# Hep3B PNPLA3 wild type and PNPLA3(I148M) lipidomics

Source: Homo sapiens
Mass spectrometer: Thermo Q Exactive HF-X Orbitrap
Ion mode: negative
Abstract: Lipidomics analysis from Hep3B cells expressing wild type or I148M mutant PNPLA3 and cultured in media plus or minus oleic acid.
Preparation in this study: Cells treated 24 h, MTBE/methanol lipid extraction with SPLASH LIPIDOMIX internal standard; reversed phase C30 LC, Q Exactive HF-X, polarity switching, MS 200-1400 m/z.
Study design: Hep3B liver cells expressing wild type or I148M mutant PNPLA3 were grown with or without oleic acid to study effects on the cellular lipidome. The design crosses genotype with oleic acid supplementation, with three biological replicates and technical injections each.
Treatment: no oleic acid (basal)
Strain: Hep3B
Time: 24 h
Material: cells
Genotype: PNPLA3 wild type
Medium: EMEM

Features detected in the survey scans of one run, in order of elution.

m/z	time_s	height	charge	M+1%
786.5279	862	1.3e5	1	44
906.5460	862	1.1e5	1	53
907.6273	862	9.8e4	-	-
1031.5563	862	7.7e4	-	-
1596.2039	862	7.5e4	-	-
970.5885	862	6.4e4	-	-
909.6428	863	2.4e5	1	52
1265.8108	863	1.2e5	-	-
942.5683	863	1.2e5	1	55
988.5803	863	1.0e5	-	-
916.6107	863	8.9e4	-	-
688.5893	864	1.6e5	-	-
849.5981	864	1.2e5	-	-
1643.2697	864	1.0e5	1	100
985.6164	864	8.2e4	-	-
1594.1988	865	1.6e5	1	76
806.6313	865	1.5e5	-	-
799.6092	865	1.5e5	-	-
473.2827	865	1.3e5	1	36
832.7277	865	1.0e5	-	-
511.4734	865	8.5e4	-	-
936.5512	865	8.3e4	-	-
1617.2512	865	7.0e4	-	-
767.6082	865	6.9e4	-	-
551.5415	865	5.4e4	-	-
795.6364	866	2.9e5	1	62
244.9853	866	1.8e5	-	-
1507.1509	866	1.6e5	1	60
1517.1361	866	1.2e5	-	-
1646.2332	866	1.2e5	1	112
208.4030	866	5.1e4	-	-
1620.2145	867	2.3e5	1	130
1558.1762	867	2.0e5	1	98
916.5686	867	1.1e5	-	-
302.8315	867	8.0e4	-	-
208.1574	867	7.8e4	-	-
1516.1287	867	7.8e4	-	-
208.4079	867	4.7e4	-	-
962.5663	868	2.6e5	-	-
818.5901	868	1.8e5	1	58
1555.2148	868	1.4e5	1	115
1138.7469	868	1.3e5	1	58
344.9792	868	1.0e5	-	-
727.6481	868	9.1e4	-	-
208.1519	868	7.6e4	-	-
848.5953	868	6.6e4	-	-
214.4710	869	2.0e5	-	-
738.6716	869	1.9e5	-	-
858.5451	869	1.8e5	1	47
750.5101	869	1.7e5	-	-
825.6508	869	1.3e5	-	-
828.5168	869	1.3e5	1	62
948.5182	869	1.2e5	-	-
839.6547	869	1.2e5	-	-
751.5279	869	1.1e5	-	-
946.5871	869	1.0e5	1	90
832.1565	869	1.0e5	-	-
796.5685	869	8.1e4	-	-
1506.1479	869	1.5e5	-	-
1600.1495	869	1.3e5	1	105
297.1624	869	5.2e4	-	-
836.6191	870	2.1e5	-	-
832.5336	870	1.8e5	2	58
744.9160	870	1.7e5	-	-
612.5585	870	1.3e5	1	50
214.1347	870	1.3e5	-	-
942.5007	870	1.1e5	-	-
1512.1004	870	7.7e4	-	-
832.5154	871	2.5e5	-	-
1622.2209	871	1.5e5	1	45
903.6049	871	7.7e4	-	-
920.6447	871	7.3e4	-	-
776.5597	872	3.0e5	1	54
206.9723	872	9.0e4	-	-
833.1727	872	6.9e4	-	-
539.5048	872	6.7e4	-	-
1688.2040	872	6.2e4	-	-
680.5471	872	6.1e4	-	-
736.5856	872	3.8e4	-	-
963.5689	873	1.4e5	-	-
1030.5535	873	1.1e5	-	-
850.5590	873	1.0e5	-	-
313.2385	873	5.7e4	-	-
762.5900	874	1.9e5	1	34
969.5861	874	1.7e5	-	-
1449.8449	874	1.6e5	1	79
1335.8529	874	1.3e5	1	61
1014.5765	874	5.9e4	-	-
810.5297	874	5.9e4	-	-
1148.7664	875	1.9e5	1	49
888.5746	875	1.8e5	1	63
694.5998	875	1.4e5	1	50
207.0884	875	6.3e4	-	-
829.5974	875	4.6e4	-	-
1054.6726	875	4.2e4	-	-
1262.7586	876	2.4e5	1	57
1644.2715	876	5.5e4	-	-
928.6175	876	5.3e4	-	-
525.4894	876	3.8e4	-	-
1075.8852	876	3.6e4	-	-
